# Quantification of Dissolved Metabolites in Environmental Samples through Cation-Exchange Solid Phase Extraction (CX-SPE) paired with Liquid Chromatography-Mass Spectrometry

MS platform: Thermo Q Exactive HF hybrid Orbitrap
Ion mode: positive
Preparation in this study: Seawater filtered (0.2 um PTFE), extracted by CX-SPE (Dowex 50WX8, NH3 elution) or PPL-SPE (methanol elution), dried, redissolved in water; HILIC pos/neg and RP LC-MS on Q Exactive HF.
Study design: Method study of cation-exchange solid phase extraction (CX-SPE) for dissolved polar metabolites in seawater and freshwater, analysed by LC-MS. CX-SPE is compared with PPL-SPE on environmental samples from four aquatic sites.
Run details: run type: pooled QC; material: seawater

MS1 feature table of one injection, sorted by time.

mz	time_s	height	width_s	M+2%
177.128	107	7.6e4	10	-
131.107	107	7.0e4	14	-
289.249	107	6.7e4	5	-
232.133	107	6.5e4	25	-
165.091	107	6.3e4	23	-
124.112	107	6.1e4	6	-
276.160	107	6.1e4	29	-
193.107	107	6.1e4	5	-
280.155	107	5.9e4	38	-
218.139	107	5.5e4	6	-
282.170	107	5.0e4	32	-
137.096	107	5.0e4	37	-
221.075	107	4.9e4	7	-
346.174	107	4.9e4	5	-
175.075	107	4.8e4	13	-
174.149	107	4.5e4	7	-
81.070	107	3.7e4	5	-
159.149	107	3.7e4	5	-
204.138	108	1.4e5	14	-
179.128	108	1.4e5	6	-
176.107	108	1.3e5	16	-
220.133	108	1.1e5	19	-
155.107	108	1.0e5	14	-
204.102	108	9.6e4	11	-
302.244	108	9.6e4	11	-
379.332	108	8.3e4	8	-
208.170	108	8.1e4	12	-
521.337	108	6.8e4	13	-
234.112	108	6.3e4	22	-
201.168	108	5.9e4	18	-
282.206	108	5.7e4	16	-
294.952	108	4.9e4	20	-
218.118	108	4.9e4	22	-
223.125	108	4.8e4	7	-
291.113	108	4.6e4	9	-
60.067	108	4.5e4	9	-
230.186	108	3.8e4	5	-
678.996	108	3.4e4	27	-
181.086	108	3.2e4	12	-
105.045	108	1.4e5	45	-
215.053	108	1.3e5	10	-
116.107	108	1.3e5	10	-
252.207	108	9.3e4	9	-
224.165	108	8.9e4	21	-
238.180	108	8.7e4	17	-
196.133	108	7.9e4	25	-
195.084	108	7.3e4	9	-
226.165	108	5.8e4	4	-
260.128	108	5.2e4	41	-
367.332	109	1.4e5	8	-
117.091	109	1.2e5	10	-
158.097	109	1.0e5	11	-
236.128	109	8.6e4	23	-
231.102	109	6.2e4	10	-
116.071	109	6.2e4	18	-
240.207	109	5.6e4	7	-
166.975	109	5.1e4	18	-
99.092	110	1.4e5	9	-
187.075	110	1.3e5	10	-
210.170	110	1.2e5	9	-
136.076	110	1.1e5	10	-
223.154	110	6.7e4	15	-
179.118	110	4.0e4	27	-
256.059	110	3.8e4	14	-
155.053	112	8.7e4	8	-
131.118	112	5.4e4	14	-
228.102	112	4.0e4	9	-
152.128	112	8.0e4	4	-
154.098	112	7.9e4	9	-
371.228	112	6.8e4	12	-
133.139	112	5.1e4	5	-
161.096	112	5.0e4	25	-
265.165	112	4.3e4	4	-
286.249	112	4.1e4	25	-
156.081	112	3.8e4	6	-
206.118	113	1.4e5	14	-
136.087	113	1.3e5	9	-
134.090	113	1.3e5	11	-
95.086	113	1.0e5	46	-
193.134	113	8.0e4	128	-
238.144	113	7.3e4	38	-
550.344	113	6.8e4	13	-
240.182	113	6.7e4	4	-
187.079	113	6.0e4	5	-
292.014	113	5.2e4	31	-
133.084	113	4.9e4	10	-
122.060	113	4.5e4	7	-
103.076	113	4.1e4	6	-
190.086	113	4.1e4	16	-
534.312	113	3.9e4	5	-
202.217	113	3.7e4	6	-
401.248	113	3.6e4	9	-
134.097	113	3.6e4	11	-
93.070	113	3.1e4	18	-
425.179	113	3.0e4	6	-
157.134	114	1.5e5	8	-
188.107	114	1.5e5	12	-
170.154	114	1.4e5	12	-
190.123	114	1.1e5	19	-
144.081	114	8.4e4	10	-
230.118	114	6.4e4	24	-
314.180	114	4.4e4	10	-
121.029	114	4.2e4	13	-
355.935	114	4.1e4	21	-
383.104	114	3.9e4	5	-
280.121	114	3.9e4	14	-
271.097	114	3.5e4	8	-
299.161	114	3.3e4	19	-
102.067	114	3.2e4	11	-
316.155	114	2.7e4	6	-
104.037	115	9.1e4	558	-
216.102	115	6.3e4	12	-
246.243	115	4.3e4	23	-
288.228	115	3.2e4	6	-
281.150	115	3.1e4	9	-
506.318	116	7.8e4	12	-
490.286	116	7.4e4	6	-
125.036	116	5.7e4	4	-
445.383	116	4.3e4	24	-
165.102	117	8.7e4	34	-
222.113	117	8.0e4	38	-
328.233	117	6.9e4	5	-
313.996	117	4.7e4	30	-
348.134	118	1.2e5	6	-
341.104	118	8.5e4	24	-
462.291	118	7.8e4	11	-
141.037	118	7.0e4	7	-
125.096	118	5.6e4	18	-
95.050	118	4.3e4	18	-
394.189	118	3.7e4	14	-
168.113	118	2.9e4	5	-
257.152	119	1.4e5	22	-
167.107	119	1.2e5	11	-
143.107	119	8.8e4	7	-
179.128	119	8.6e4	9	-
316.064	119	5.4e4	7	-
296.171	119	3.8e4	7	-
176.071	119	3.7e4	6	-
177.102	119	3.5e4	15	-
456.073	120	1.3e5	8	-
87.045	120	1.2e5	6	-
130.065	120	1.2e5	9	-
285.181	120	1.1e5	26	-
466.982	120	6.9e4	4	-
151.092	120	6.5e4	7	-
154.050	120	5.9e4	13	-
316.176	120	4.1e4	17	-
178.058	120	3.0e4	6	-
306.170	120	3.0e4	16	-
235.075	121	6.5e4	4	-
218.048	121	6.2e4	4	-
445.001	121	6.1e4	4	-
440.045	121	4.5e4	4	-
157.076	121	4.0e4	5	-
85.065	121	3.8e4	6	-
248.186	122	8.1e4	7	-
284.197	122	6.6e4	24	-
260.959	122	4.4e4	5	-
394.234	122	3.7e4	7	-
141.139	122	3.6e4	15	-
218.139	122	3.5e4	7	-
201.113	122	3.5e4	11	-
137.107	122	2.9e4	9	-
446.260	123	1.1e5	7	-
511.397	123	1.0e5	16	-
298.155	123	1.0e5	5	-
498.401	123	8.3e4	17	-
343.296	123	7.3e4	38	-
185.117	123	7.1e4	9	-
111.044	123	5.4e4	6	-
224.071	123	4.7e4	5	-
124.112	123	4.3e4	7	-
128.071	123	3.9e4	10	-
297.160	123	3.3e4	9	-
578.274	123	2.7e4	7	-
273.058	124	6.8e4	7	-
418.265	124	6.1e4	10	-
171.102	124	4.1e4	8	-
312.276	124	4.0e4	25	-
276.123	124	2.9e4	5	-
174.092	124	9.8e4	11	-
384.222	124	8.6e4	92	-
470.370	124	6.7e4	14	-
198.160	124	5.1e4	6	-
324.077	124	3.2e4	15	-
108.081	125	1.0e5	20	-
127.021	125	6.6e4	6	-
397.974	125	5.2e4	30	-
374.239	125	5.2e4	7	-
153.102	125	4.9e4	28	-
191.092	125	4.7e4	4	-
157.083	125	4.3e4	4	-
288.196	125	4.0e4	10	-
401.248	125	3.8e4	11	-
80.948	125	3.3e4	7	-
113.060	125	3.3e4	7	-
256.191	125	3.1e4	4	-
411.177	125	2.5e4	6	-
164.107	126	1.2e5	15	-
198.054	126	5.8e4	14	-
